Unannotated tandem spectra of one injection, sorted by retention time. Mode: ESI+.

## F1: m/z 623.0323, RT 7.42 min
mz|intensity
623.033|999
558.014|323
540.003|909
477.983|384
475.987|208
455.981|157
415.965|116
413.968|133
393.960|203
331.938|110

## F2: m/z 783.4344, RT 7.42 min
mz|intensity
783.436|999
781.417|96
607.391|82
559.430|68
556.223|71
555.218|294
551.327|59
495.259|62
124.048|124
122.059|390

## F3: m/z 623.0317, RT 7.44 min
mz|intensity
623.032|999
558.014|245
540.002|814
477.983|368
475.988|157
455.981|207
415.961|136
413.965|128
393.961|182
331.940|105

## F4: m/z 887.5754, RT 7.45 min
mz|intensity
887.575|999
885.562|93
612.254|104
611.251|490
610.255|89
609.273|100
607.257|76
594.245|240
593.239|924
533.214|130

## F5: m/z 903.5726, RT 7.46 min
mz|intensity
901.587|340
871.575|290
870.571|636
624.289|217
623.288|445
593.268|187
592.263|361
591.257|999
563.260|177
531.240|129

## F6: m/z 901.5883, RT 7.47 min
mz|intensity
901.589|277
871.570|162
870.570|441
624.288|160
623.287|511
622.280|167
593.267|156
592.264|408
591.259|999
563.263|172

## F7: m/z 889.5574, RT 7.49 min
mz|intensity
889.567|134
887.572|254
615.255|422
611.247|226
609.270|142
608.258|178
594.236|176
593.241|452
540.243|276
539.241|999

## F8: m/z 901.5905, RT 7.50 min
mz|intensity
901.591|329
871.573|156
870.572|288
869.563|140
624.289|240
623.285|555
622.277|163
592.263|444
591.258|999
563.263|203

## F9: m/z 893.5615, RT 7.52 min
mz|intensity
893.563|429
616.263|192
615.255|267
614.252|54
594.230|28
583.222|49
541.247|106
540.241|319
539.239|999
113.019|33

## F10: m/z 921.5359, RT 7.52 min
mz|intensity
918.585|144
645.233|120
644.237|123
643.230|262
640.289|110
639.278|125
628.221|146
627.224|309
626.222|305
625.222|999

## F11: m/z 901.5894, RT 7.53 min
mz|intensity
901.585|327
870.570|221
869.563|139
624.289|215
623.285|485
622.280|135
592.261|453
591.258|999
563.262|197
531.236|126

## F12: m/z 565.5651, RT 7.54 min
mz|intensity
565.568|64
328.326|70
327.323|244
311.299|190
310.295|905
309.309|122
299.291|231
283.263|146
282.262|999
281.279|151

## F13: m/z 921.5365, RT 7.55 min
mz|intensity
918.587|167
645.228|149
644.233|226
643.231|488
642.224|136
640.285|161
639.281|155
627.221|404
626.225|381
625.221|999

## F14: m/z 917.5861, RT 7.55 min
mz|intensity
917.585|654
643.232|333
640.282|282
639.282|713
626.223|238
625.222|999
607.259|106
580.258|197
579.261|356
565.250|133

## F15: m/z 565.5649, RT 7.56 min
mz|intensity
565.569|39
327.322|164
311.299|239
310.295|885
309.311|132
300.292|42
299.289|182
283.265|161
282.261|999
281.276|162

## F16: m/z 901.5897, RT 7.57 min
mz|intensity
901.590|370
870.570|152
869.565|114
624.291|183
623.285|547
622.283|134
592.263|430
591.259|999
563.262|159
559.232|107

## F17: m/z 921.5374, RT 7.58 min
mz|intensity
918.595|168
645.231|129
644.232|139
643.230|397
640.282|138
639.282|165
627.219|385
626.223|383
625.222|999
579.257|135

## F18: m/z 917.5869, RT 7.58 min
mz|intensity
917.586|800
643.232|445
640.286|328
639.282|802
626.223|270
625.221|999
607.254|126
580.263|184
579.260|384
565.247|139

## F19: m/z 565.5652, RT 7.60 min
mz|intensity
565.564|56
328.329|42
327.322|184
311.298|219
310.295|863
309.311|125
299.289|165
283.265|168
282.262|999
281.277|168

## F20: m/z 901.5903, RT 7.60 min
mz|intensity
901.590|404
625.267|251
624.286|168
623.287|517
622.280|180
608.257|157
607.255|411
592.261|391
591.259|999
563.263|233

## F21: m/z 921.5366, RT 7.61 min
mz|intensity
918.585|167
645.230|150
644.231|232
643.232|473
642.223|134
640.283|175
628.222|122
627.222|413
626.224|480
625.222|999

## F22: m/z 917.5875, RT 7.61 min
mz|intensity
917.588|435
643.230|420
642.228|170
640.281|184
639.282|600
626.223|270
625.220|999
607.252|123
579.260|370
565.239|140

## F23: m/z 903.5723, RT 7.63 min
mz|intensity
903.572|197
901.590|162
626.270|201
625.266|426
623.285|254
608.257|458
607.254|999
592.261|283
591.259|499
589.241|188

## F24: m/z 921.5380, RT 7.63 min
mz|intensity
918.590|120
645.232|140
644.236|169
643.232|377
640.287|154
639.281|136
628.222|156
627.222|373
626.224|436
625.222|999

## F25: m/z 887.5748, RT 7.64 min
mz|intensity
887.573|113
885.560|61
869.561|52
577.270|91
576.268|441
575.264|999
547.268|50
516.245|105
515.241|277
473.227|60

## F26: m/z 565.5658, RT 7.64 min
mz|intensity
565.567|84
328.327|51
327.324|173
311.298|146
310.295|947
309.310|161
299.290|214
283.267|198
282.261|999
281.278|137

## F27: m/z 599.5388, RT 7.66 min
mz|intensity
599.540|164
322.230|214
321.227|999
320.220|125
319.211|238
151.079|682
124.049|262
111.078|110
97.059|128
83.041|121

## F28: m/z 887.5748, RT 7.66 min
mz|intensity
887.573|114
869.564|73
577.269|88
576.267|397
575.264|999
547.270|72
516.243|91
515.240|265
473.227|71
459.212|66

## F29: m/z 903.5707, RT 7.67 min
mz|intensity
903.572|464
901.592|186
885.562|252
625.265|530
623.280|255
608.260|317
607.255|999
592.260|197
591.261|502
589.242|236

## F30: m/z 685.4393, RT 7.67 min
mz|intensity
685.439|999
683.576|27
683.426|42
569.315|28
513.252|54
209.061|25
165.084|23
137.062|24
123.044|75
123.006|31

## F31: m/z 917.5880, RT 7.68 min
mz|intensity
917.585|772
885.560|365
643.229|380
640.287|344
639.281|569
626.226|271
625.222|999
607.256|302
580.263|228
579.261|385

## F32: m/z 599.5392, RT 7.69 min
mz|intensity
599.538|88
322.230|215
321.227|999
320.219|228
319.212|247
152.082|108
151.079|662
124.049|580
97.058|194
83.040|84

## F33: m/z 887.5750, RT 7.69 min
mz|intensity
887.578|122
869.564|80
611.252|98
577.269|78
576.266|440
575.264|999
547.271|73
516.243|121
515.241|307
473.228|77

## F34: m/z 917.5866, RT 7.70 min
mz|intensity
917.585|999
886.562|336
885.560|445
643.233|404
640.288|438
639.281|872
625.221|880
607.253|343
580.264|327
579.259|592

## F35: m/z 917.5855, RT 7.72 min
mz|intensity
917.583|999
886.560|379
885.560|672
643.232|348
640.286|489
639.282|961
625.223|662
607.258|461
580.263|277
579.257|585

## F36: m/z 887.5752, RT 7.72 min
mz|intensity
887.573|218
885.557|250
611.247|96
609.269|120
577.270|93
576.265|382
575.264|999
516.243|162
515.240|317
473.227|95

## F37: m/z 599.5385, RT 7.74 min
mz|intensity
597.312|146
322.226|117
321.228|470
319.213|92
293.197|150
151.080|135
124.049|999
123.043|107
122.057|168
97.061|101

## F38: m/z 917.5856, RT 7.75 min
mz|intensity
917.588|924
886.561|341
885.559|557
643.232|235
640.283|392
639.280|999
625.222|246
607.254|456
580.261|263
579.259|562

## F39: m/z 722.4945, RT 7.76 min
mz|intensity
685.437|195
664.459|243
663.452|458
608.396|328
607.391|841
552.328|393
551.327|999
496.265|321
495.263|924
439.196|214

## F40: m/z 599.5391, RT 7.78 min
mz|intensity
322.230|180
321.227|999
320.217|187
319.210|251
293.194|360
151.079|96
149.062|170
124.049|330
111.077|114
97.058|129

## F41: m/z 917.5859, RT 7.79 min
mz|intensity
917.587|999
886.563|407
885.557|693
643.231|400
640.284|378
639.280|798
625.221|254
607.256|460
580.260|269
579.260|441

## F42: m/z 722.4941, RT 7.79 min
mz|intensity
685.438|209
664.460|190
663.455|410
608.394|319
607.391|849
552.331|375
551.325|999
496.266|291
495.261|930
439.196|186

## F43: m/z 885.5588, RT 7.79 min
mz|intensity
885.560|999
826.543|17
825.537|31
609.272|9
576.269|12
575.262|16
516.242|6
515.240|11

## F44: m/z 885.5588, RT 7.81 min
mz|intensity
885.559|999
827.549|6
826.543|28
825.537|42
610.276|8
609.268|8
593.272|8
576.269|6
575.269|13
473.227|9

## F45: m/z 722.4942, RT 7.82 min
mz|intensity
685.438|184
664.456|249
663.454|417
608.394|308
607.389|863
552.330|350
551.327|999
496.267|275
495.262|822
439.196|162

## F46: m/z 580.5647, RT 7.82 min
mz|intensity
580.567|20
564.560|13
563.559|48
562.553|142
345.342|24
344.338|109
312.262|33
311.263|228
310.259|999
124.049|17

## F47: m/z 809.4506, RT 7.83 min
mz|intensity
809.450|999
807.434|92
587.460|117
585.442|84
581.234|150
577.261|33
556.222|46
555.214|102
285.221|45
197.051|44

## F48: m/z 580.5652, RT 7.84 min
mz|intensity
580.568|18
563.559|48
562.554|129
345.341|18
344.339|105
312.265|20
311.261|226
310.259|999
74.012|13

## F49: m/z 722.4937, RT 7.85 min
mz|intensity
685.435|182
664.460|170
663.454|431
608.394|297
607.390|829
552.331|317
551.325|999
496.264|257
495.261|820
439.194|160

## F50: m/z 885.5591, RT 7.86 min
mz|intensity
885.557|999
883.465|36
882.479|43
827.555|41
825.527|42
783.429|34
607.244|39
593.278|37
591.258|36
575.265|44

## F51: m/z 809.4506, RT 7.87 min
mz|intensity
809.450|999
807.438|52
588.463|38
587.463|100
586.453|35
585.453|63
581.230|114
556.209|33
555.218|222
184.044|40

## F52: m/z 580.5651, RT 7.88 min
mz|intensity
580.567|18
563.558|54
562.555|110
345.342|18
344.339|88
312.264|24
311.262|195
310.258|999

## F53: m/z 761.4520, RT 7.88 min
mz|intensity
761.456|124
551.250|89
537.434|50
536.434|280
535.431|999
325.221|156
285.225|28
230.971|40
184.047|25
102.085|82

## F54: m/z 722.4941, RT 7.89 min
mz|intensity
685.439|208
664.457|230
663.454|429
608.396|280
607.391|801
552.329|402
551.325|999
496.265|298
495.262|911
439.196|163

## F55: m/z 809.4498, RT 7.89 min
mz|intensity
809.451|999
807.433|46
587.457|75
585.455|42
581.230|104
556.223|29
555.216|100
273.168|27
184.046|45
146.121|26

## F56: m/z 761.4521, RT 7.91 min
mz|intensity
761.454|107
552.247|36
551.249|153
537.434|73
536.435|340
535.430|999
325.221|220
285.225|39
248.981|27
102.086|86

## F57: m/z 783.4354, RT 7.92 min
mz|intensity
783.435|999
663.457|87
607.391|112
561.447|303
556.220|95
555.218|231
551.323|121
495.262|114
124.050|236
122.059|557

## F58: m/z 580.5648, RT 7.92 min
mz|intensity
578.391|31
577.386|53
563.564|45
562.551|127
344.340|95
312.263|36
311.265|153
310.258|999
123.044|66
122.057|34

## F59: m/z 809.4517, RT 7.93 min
mz|intensity
809.450|999
807.442|91
588.466|33
587.462|104
585.446|59
581.234|76
557.214|35
556.220|42
555.218|87
184.042|50

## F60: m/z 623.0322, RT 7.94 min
mz|intensity
623.033|999
558.015|308
541.005|108
540.003|923
477.984|314
475.989|166
455.980|182
415.965|130
413.969|141
393.961|185

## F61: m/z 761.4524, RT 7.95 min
mz|intensity
761.450|120
551.247|95
537.440|65
536.434|321
535.431|999
495.264|30
326.225|29
325.220|176
230.971|32
102.085|61

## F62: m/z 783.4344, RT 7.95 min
mz|intensity
783.434|999
663.454|81
607.390|173
561.449|280
556.218|64
555.218|251
551.324|130
495.262|127
124.049|257
122.059|565

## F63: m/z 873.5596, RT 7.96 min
mz|intensity
873.561|607
871.586|187
870.492|97
596.257|411
595.252|999
594.256|261
593.272|343
592.268|193
536.233|218
535.232|732

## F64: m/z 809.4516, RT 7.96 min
mz|intensity
809.451|999
807.433|52
587.465|158
585.446|42
581.238|90
556.226|42
555.217|102
329.014|21
184.045|58
144.014|25

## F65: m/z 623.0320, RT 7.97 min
mz|intensity
623.032|990
558.015|367
541.008|136
540.003|999
477.982|396
475.988|231
455.981|166
415.964|160
413.967|150
393.960|219

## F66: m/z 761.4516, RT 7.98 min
mz|intensity
761.454|125
551.250|114
537.437|52
536.435|261
535.431|999
326.224|29
325.221|171
285.225|33
230.971|31
102.087|65

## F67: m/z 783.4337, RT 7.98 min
mz|intensity
783.436|999
663.456|89
607.391|125
561.446|381
556.222|91
555.219|300
551.323|137
495.264|81
124.050|311
122.059|545

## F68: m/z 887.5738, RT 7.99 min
mz|intensity
887.574|999
827.544|46
610.274|148
609.268|239
608.260|96
593.272|94
592.262|67
591.261|180
575.267|67
531.238|37

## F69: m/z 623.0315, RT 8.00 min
mz|intensity
623.032|999
558.014|314
541.004|118
540.003|865
477.983|290
475.988|176
455.980|156
415.966|113
413.965|120
393.961|167

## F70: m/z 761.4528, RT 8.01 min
mz|intensity
761.452|124
551.245|108
537.441|67
536.433|349
535.430|999
326.228|36
325.220|162
285.225|34
230.971|35
102.088|44

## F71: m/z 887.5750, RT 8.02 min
mz|intensity
887.574|999
885.563|62
610.270|82
609.269|373
608.258|78
593.281|89
592.261|114
591.259|235
575.262|143
547.264|85

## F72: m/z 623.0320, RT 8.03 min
mz|intensity
623.031|999
558.013|314
541.008|104
540.003|781
477.983|359
475.989|180
455.979|126
415.964|124
413.968|129
393.961|187

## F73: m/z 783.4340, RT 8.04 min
mz|intensity
783.435|999
663.454|83
607.393|96
561.447|270
556.224|73
555.216|308
551.325|71
495.264|84
124.050|255
122.059|418

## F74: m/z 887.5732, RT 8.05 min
mz|intensity
887.574|999
610.265|135
609.272|235
608.252|130
607.256|104
591.260|353
576.263|436
575.264|834
548.263|104
547.266|174

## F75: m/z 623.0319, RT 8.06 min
mz|intensity
623.032|999
558.014|340
541.005|101
540.003|993
477.984|420
475.988|239
455.982|180
415.964|136
413.968|146
393.960|219

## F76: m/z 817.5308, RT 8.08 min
mz|intensity
817.531|999
815.502|52
759.528|22
758.513|33
757.521|69
588.465|85
587.461|47
583.178|28
533.258|25
255.099|22

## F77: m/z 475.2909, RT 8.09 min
mz|intensity
473.344|339
419.227|114
363.161|731
308.097|255
307.093|999
251.025|939
235.073|84
123.038|104
109.024|96
95.042|98

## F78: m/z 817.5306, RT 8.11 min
mz|intensity
817.531|999
815.506|67
814.494|61
758.510|71
757.527|58
588.467|186
587.462|101
311.238|63
158.123|56
153.106|65

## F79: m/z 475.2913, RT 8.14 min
mz|intensity
473.339|264
364.163|296
363.158|751
307.093|999
251.028|707
173.047|74
137.024|72
123.039|77
123.005|113
113.019|61

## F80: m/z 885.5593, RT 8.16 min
mz|intensity
885.560|291
867.548|119
610.272|182
609.270|567
608.263|125
593.264|92
592.264|330
591.260|999
559.234|102
531.236|112

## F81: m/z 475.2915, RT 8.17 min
mz|intensity
473.337|268
364.162|115
363.161|324
308.096|190
307.093|912
252.032|79
251.026|999
151.081|122
124.049|70
123.003|82

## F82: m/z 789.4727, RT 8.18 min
mz|intensity
789.470|141
787.470|145
607.392|155
562.445|389
561.447|999
551.329|176
495.261|134
479.210|262
194.976|286
124.049|470

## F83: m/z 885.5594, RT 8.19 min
mz|intensity
885.559|185
867.546|89
610.272|160
609.270|524
608.261|155
593.265|100
592.263|349
591.259|999
549.246|116
531.238|140

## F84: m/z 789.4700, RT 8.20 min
mz|intensity
607.391|181
563.451|135
562.451|332
561.447|999
551.325|197
495.262|156
479.213|296
325.221|133
194.976|304
124.049|391

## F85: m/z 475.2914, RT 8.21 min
mz|intensity
473.337|145
364.165|225
363.161|999
308.099|335
307.094|862
252.028|216
251.025|916
207.110|94
173.050|74
88.065|75

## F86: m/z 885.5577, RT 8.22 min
mz|intensity
885.567|184
610.273|187
609.268|500
608.264|170
593.267|91
592.262|431
591.259|999
559.235|123
549.248|85
531.233|163

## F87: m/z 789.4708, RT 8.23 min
mz|intensity
787.461|206
663.455|169
607.389|222
562.450|641
561.449|999
551.325|311
495.265|225
479.211|503
194.975|458
124.050|616

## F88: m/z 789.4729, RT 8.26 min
mz|intensity
789.475|175
787.464|217
607.387|240
562.451|450
561.448|999
551.325|198
479.209|508
194.976|344
124.049|457
122.059|223

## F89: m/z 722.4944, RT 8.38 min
mz|intensity
685.437|455
664.456|226
663.454|486
608.393|370
607.390|822
552.329|342
551.327|999
496.264|320
495.261|843
439.194|172

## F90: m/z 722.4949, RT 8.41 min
mz|intensity
685.437|358
664.461|190
663.455|583
608.394|422
607.391|832
552.328|295
551.325|999
496.265|225
495.261|920
439.197|203

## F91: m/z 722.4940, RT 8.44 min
mz|intensity
685.437|402
664.460|174
663.457|387
608.394|325
607.390|674
552.329|374
551.325|999
496.265|241
495.261|786
439.195|167

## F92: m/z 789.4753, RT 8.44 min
mz|intensity
789.472|262
607.390|226
564.468|268
563.465|512
562.452|321
561.448|999
495.259|204
479.213|281
194.976|498
124.049|738

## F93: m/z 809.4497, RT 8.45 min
mz|intensity
809.452|999
807.455|39
587.464|78
585.448|62
583.254|79
582.233|36
581.231|106
556.223|51
555.216|94
198.950|44

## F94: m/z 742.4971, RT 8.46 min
mz|intensity
739.411|118
664.456|99
663.455|181
608.400|194
607.390|256
552.321|110
551.333|312
495.266|263
194.977|999
80.003|219

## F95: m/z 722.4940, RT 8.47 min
mz|intensity
685.440|293
664.459|180
663.456|428
608.395|350
607.390|763
552.329|309
551.326|999
496.267|229
495.261|929
439.196|152

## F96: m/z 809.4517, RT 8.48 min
mz|intensity
809.451|999
807.434|52
588.465|37
587.464|91
583.246|55
581.233|81
557.220|49
555.220|94
435.183|47
184.046|63

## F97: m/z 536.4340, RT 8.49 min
mz|intensity
363.160|999
307.094|607
282.261|850
171.086|446
159.086|559
157.069|455
145.066|547
133.065|466
121.063|426
119.047|646

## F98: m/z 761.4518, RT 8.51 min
mz|intensity
761.453|116
552.251|35
551.246|123
537.435|54
536.433|307
535.430|999
325.220|173
230.970|54
184.045|26
102.086|41

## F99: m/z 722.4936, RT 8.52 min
mz|intensity
685.438|274
664.459|256
663.455|503
608.395|355
607.390|911
552.329|378
551.326|999
496.266|390
495.262|893
439.196|189

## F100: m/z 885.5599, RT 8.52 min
mz|intensity
885.559|406
611.277|48
610.274|384
609.269|999
608.262|210
592.266|115
591.259|305
549.248|129
548.240|50
531.237|46

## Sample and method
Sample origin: Pseudo-nitzschia multistriata
Instrument: impact HD
Material: cells (endometabolome)
Study: Pseudo-nitzschia multistriata
Keywords: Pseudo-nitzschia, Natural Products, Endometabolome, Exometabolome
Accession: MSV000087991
